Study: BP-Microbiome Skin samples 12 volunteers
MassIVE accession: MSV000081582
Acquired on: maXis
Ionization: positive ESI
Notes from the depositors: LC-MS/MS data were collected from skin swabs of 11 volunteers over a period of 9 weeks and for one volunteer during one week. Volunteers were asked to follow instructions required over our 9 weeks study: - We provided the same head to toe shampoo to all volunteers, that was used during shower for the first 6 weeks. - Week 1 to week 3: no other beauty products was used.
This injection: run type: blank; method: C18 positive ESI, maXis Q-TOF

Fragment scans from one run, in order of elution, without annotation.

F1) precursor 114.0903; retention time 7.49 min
+++, >40% at m/z 114.0928, 114.1192.
+, <10% at m/z 114.2445.

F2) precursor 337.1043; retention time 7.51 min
+++, >40% at m/z 132.9873, 319.2835, 337.1014.
++, 10-40% at m/z 168.0353, 296.8961.
+, <10% at m/z 233.0715.

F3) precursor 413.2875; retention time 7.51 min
+++, >40% at m/z 226.9512, 413.2839.
++, 10-40% at m/z 184.8811, 281.9690, 288.9179, 312.2573, 328.3085, 330.2095, 384.8464, 411.2497.

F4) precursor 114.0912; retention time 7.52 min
+++, >40% at m/z 76.5915, 114.0912.

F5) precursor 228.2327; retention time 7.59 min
+++, >40% at m/z 175.0049, 228.2323.

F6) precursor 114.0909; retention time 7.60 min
+++, >40% at m/z 114.0923.
++, 10-40% at m/z 113.9623.

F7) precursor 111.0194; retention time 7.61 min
+++, >40% at m/z 77.9985, 88.0246, 89.0028, 92.9523, 98.9611, 100.0140, 111.0210.

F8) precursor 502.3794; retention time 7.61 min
+++, >40% at m/z 502.3793.
++, 10-40% at m/z 91.9564, 240.8997, 306.6693, 368.7982, 382.2773, 411.2058, 425.2679, 441.0641, 484.1038.

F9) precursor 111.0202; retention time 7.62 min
+++, >40% at m/z 88.0229, 97.0089, 97.0285, 99.0128, 100.0119, 109.0794.
++, 10-40% at m/z 95.0124, 109.0213.

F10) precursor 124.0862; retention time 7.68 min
+++, >40% at m/z 124.0873.
++, 10-40% at m/z 124.1105.
+, <10% at m/z 124.0640.

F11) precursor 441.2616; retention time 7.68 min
+++, >40% at m/z 264.9459, 441.2665.
++, 10-40% at m/z 134.9686, 178.8866, 246.8633, 296.0952, 327.2254, 344.0575, 409.3533, 421.1699.

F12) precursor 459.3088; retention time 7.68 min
+++, >40% at m/z 120.9856, 207.9741, 209.1483, 226.9604, 315.8333, 357.2347, 383.4128, 400.7952, 410.8549, 459.3033.

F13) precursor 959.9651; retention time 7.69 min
+++, >40% at m/z 143.1064, 556.2787, 854.7679, 887.8503, 959.9657.
++, 10-40% at m/z 216.9243, 571.0179, 659.7416, 799.5903, 910.4302.

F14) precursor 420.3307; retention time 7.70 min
+++, >40% at m/z 151.8594, 171.0640, 171.1370, 218.9139, 275.8936, 321.2120, 354.9129, 362.1059, 400.7675, 404.2813.

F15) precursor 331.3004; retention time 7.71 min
+++, >40% at m/z 147.0838, 314.2912, 331.3003.
++, 10-40% at m/z 96.0169, 131.0869, 149.0553, 216.9243, 262.9210, 281.1187, 315.9465.

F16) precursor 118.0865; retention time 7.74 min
+++, >40% at m/z 118.0854.
++, 10-40% at m/z 99.1035.

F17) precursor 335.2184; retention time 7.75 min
+++, >40% at m/z 151.0618, 288.7322, 335.2230.
++, 10-40% at m/z 190.9114, 299.8803, 307.1428, 317.3046, 328.1610.

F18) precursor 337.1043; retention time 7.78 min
+++, >40% at m/z 337.1061.
++, 10-40% at m/z 173.1529, 184.8824, 263.2238, 298.0139, 335.2172.
+, <10% at m/z 278.9262.

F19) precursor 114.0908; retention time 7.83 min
+++, >40% at m/z 114.0920.

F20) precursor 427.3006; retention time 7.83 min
+++, >40% at m/z 427.3011.
++, 10-40% at m/z 99.1153, 158.9691, 169.1945, 272.8706, 280.8420, 384.7727, 407.2245, 425.2816, 425.3411.

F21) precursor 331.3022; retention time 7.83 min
+++, >40% at m/z 99.0599, 113.0832, 149.0601, 149.1013, 273.1662, 296.8073.
++, 10-40% at m/z 216.9242, 313.2807, 329.2279, 331.3017.

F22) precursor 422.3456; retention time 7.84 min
+++, >40% at m/z 90.9791, 161.0892, 177.1176, 184.8840, 271.2639, 273.0217, 310.8401, 377.3247, 388.7292, 405.3138.

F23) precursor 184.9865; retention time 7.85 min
+++, >40% at m/z 98.9571, 114.9576, 161.9721.
++, 10-40% at m/z 116.9678, 142.9828, 143.9686, 159.9809, 178.9904, 179.9801.

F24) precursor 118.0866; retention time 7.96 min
+++, >40% at m/z 118.0863.
++, 10-40% at m/z 118.1056, 118.1229.
+, <10% at m/z 118.1510.

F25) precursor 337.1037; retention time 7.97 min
+++, >40% at m/z 128.1064, 189.1657, 226.9423, 254.1375, 268.8528, 316.0028, 325.1071, 337.1045.
++, 10-40% at m/z 319.2729.

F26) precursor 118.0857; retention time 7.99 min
+++, >40% at m/z 118.0865.
++, 10-40% at m/z 75.1009, 98.1223.

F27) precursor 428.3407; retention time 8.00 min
+++, >40% at m/z 158.9632, 428.3429.
++, 10-40% at m/z 226.9483, 228.1028, 301.1381, 372.1460, 389.8075, 417.3476.

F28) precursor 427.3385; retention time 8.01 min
+++, >40% at m/z 101.0584, 158.8062, 178.1084, 185.8854, 301.2314, 305.1706, 362.9234, 375.7944, 380.2199, 425.3416.

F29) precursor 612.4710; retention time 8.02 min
+++, >40% at m/z 89.0647, 289.1209, 324.0507, 327.9415, 612.4642.
++, 10-40% at m/z 184.8893, 189.1247, 319.8275, 441.9745, 462.6903.

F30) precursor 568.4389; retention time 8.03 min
+++, >40% at m/z 177.1122, 568.4396.
++, 10-40% at m/z 89.0579, 111.1194, 140.0691, 155.1870, 246.9319, 305.9419, 397.9030, 523.4069.

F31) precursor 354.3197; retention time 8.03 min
+++, >40% at m/z 95.0162, 138.9069, 161.1042, 240.8502, 242.0704, 284.2637, 310.8318, 331.2947, 331.3955, 354.3188.

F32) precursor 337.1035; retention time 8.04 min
+++, >40% at m/z 269.8511, 286.8470, 337.1068.
++, 10-40% at m/z 170.9469, 184.8892, 217.0910, 254.9335, 259.2077, 318.9746, 335.1263.

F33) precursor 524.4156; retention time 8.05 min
+++, >40% at m/z 479.3986, 524.4142.
++, 10-40% at m/z 89.0571, 111.1194, 133.0856, 303.0315, 310.1987, 322.7956, 401.9141, 501.3387.

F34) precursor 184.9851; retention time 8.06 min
+++, >40% at m/z 116.9684, 117.9793, 132.9667, 145.9527, 150.9786, 171.9751, 179.9797.
++, 10-40% at m/z 143.9565, 168.0868, 184.9838.

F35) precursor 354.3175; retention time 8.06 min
+++, >40% at m/z 113.0747, 149.1012, 158.9665, 249.1831, 285.2532, 312.2890, 313.2980, 332.3052, 338.0914, 354.3133.

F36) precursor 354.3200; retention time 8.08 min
+++, >40% at m/z 268.1525, 322.2460, 331.3025.
++, 10-40% at m/z 132.0834, 158.9365, 173.0222, 187.0799, 281.8824, 311.8712, 335.3120.

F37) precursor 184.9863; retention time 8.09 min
+++, >40% at m/z 135.9728, 179.9757, 182.0003.
++, 10-40% at m/z 116.9697, 119.9709, 132.9668, 134.9640, 143.9641, 161.9719, 181.9734.

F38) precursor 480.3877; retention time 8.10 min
+++, >40% at m/z 89.0572, 128.1537, 435.3624, 480.3909.
++, 10-40% at m/z 133.0839, 185.8855, 239.1510, 347.8217, 436.3854, 463.4143.

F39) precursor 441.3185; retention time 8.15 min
+++, >40% at m/z 441.3167.
++, 10-40% at m/z 134.9986, 175.0125, 184.8865, 318.0238, 329.1808, 357.1970, 403.8054, 416.7548, 434.8524.

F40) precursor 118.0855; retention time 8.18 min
+++, >40% at m/z 118.0863.
++, 10-40% at m/z 118.0667, 118.4169.
+, <10% at m/z 118.2439.

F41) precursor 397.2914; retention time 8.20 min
+++, >40% at m/z 397.2922.
++, 10-40% at m/z 228.8722, 254.8480, 256.8194, 299.1614, 339.1891, 349.1911, 351.9604, 353.8239, 383.3546.

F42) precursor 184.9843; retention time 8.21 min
+++, >40% at m/z 99.9662, 111.1236, 161.9716, 168.9231, 170.0567.
++, 10-40% at m/z 114.9512, 116.9720.
+, <10% at m/z 86.8794.

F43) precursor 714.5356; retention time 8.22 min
+++, >40% at m/z 714.5297.
++, 10-40% at m/z 189.0154, 233.1840, 283.1790, 284.8608, 378.7832, 407.2806, 474.6674, 598.1000, 708.2365.

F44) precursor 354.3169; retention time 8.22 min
+++, >40% at m/z 99.0673, 117.0710, 132.0857, 158.9742, 159.1221, 313.2938, 331.3033.
++, 10-40% at m/z 115.9637, 184.8921, 225.7909.

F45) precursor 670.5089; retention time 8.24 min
+++, >40% at m/z 670.5099.
++, 10-40% at m/z 184.8881, 201.9182, 244.1628, 300.2937, 305.2054, 461.7758, 659.9764, 667.9623, 668.8926.

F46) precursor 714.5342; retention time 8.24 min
+++, >40% at m/z 155.1871, 175.1021, 322.7887, 714.5244.
++, 10-40% at m/z 102.0702, 140.0715, 284.8105, 315.2260, 330.9110, 610.7288.

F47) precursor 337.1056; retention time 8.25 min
+++, >40% at m/z 337.1056.
++, 10-40% at m/z 121.9628, 162.0493, 164.0904, 190.8950, 193.2009, 235.2437, 293.8931, 313.0556, 319.2842.

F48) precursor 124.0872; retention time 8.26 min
+++, >40% at m/z 123.0927, 124.0868.
++, 10-40% at m/z 124.0396.
+, <10% at m/z 123.8560.

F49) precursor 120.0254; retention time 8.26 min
+++, >40% at m/z 99.5096, 108.5154, 109.5149, 111.0231.

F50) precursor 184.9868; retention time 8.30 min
+++, >40% at m/z 116.9733, 117.9795, 140.9930, 143.9567, 161.9690, 181.9762.
++, 10-40% at m/z 114.9585, 115.9637, 125.9689, 145.9504.

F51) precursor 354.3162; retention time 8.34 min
+++, >40% at m/z 90.9715, 93.0385, 113.0832, 127.0959, 149.0625, 153.1679, 218.8638, 331.3040.
++, 10-40% at m/z 185.1678, 320.9055.

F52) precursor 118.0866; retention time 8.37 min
+++, >40% at m/z 118.0858.
++, 10-40% at m/z 81.9700.

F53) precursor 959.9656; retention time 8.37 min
+++, >40% at m/z 321.9319, 550.5402, 550.6615, 563.6356, 594.5511, 755.5629, 860.5659, 866.9811, 903.1025, 957.6207.

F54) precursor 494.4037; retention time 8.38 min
+++, >40% at m/z 239.1470, 449.3877, 450.3849, 494.4059.
++, 10-40% at m/z 81.0367, 111.1193, 267.1363, 299.2952, 314.8022, 451.3599.

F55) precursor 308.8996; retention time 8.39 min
+++, >40% at m/z 162.9107, 308.8987.
++, 10-40% at m/z 90.9752, 95.0859, 168.0338, 180.9129, 219.8706, 236.8744, 246.8412, 266.1410.

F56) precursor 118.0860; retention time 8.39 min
+++, >40% at m/z 102.0540, 107.9321, 118.0871.

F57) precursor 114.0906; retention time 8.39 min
+++, >40% at m/z 100.5075, 114.0897.

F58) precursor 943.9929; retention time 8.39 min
+++, >40% at m/z 943.9909.
++, 10-40% at m/z 115.0854, 242.8999, 301.2000, 360.7184, 412.8516, 472.9187, 560.6423, 606.6425, 620.6427.

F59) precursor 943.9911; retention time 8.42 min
+++, >40% at m/z 107.9651, 255.1618, 267.1537, 268.8231, 347.7840, 627.8293, 864.2136, 943.9813.
++, 10-40% at m/z 168.0377, 389.8581.

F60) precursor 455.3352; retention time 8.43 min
+++, >40% at m/z 455.3313.
++, 10-40% at m/z 89.0589, 176.0290, 181.0465, 195.1174, 199.1281, 239.1438, 255.1290, 350.8083, 409.2804.
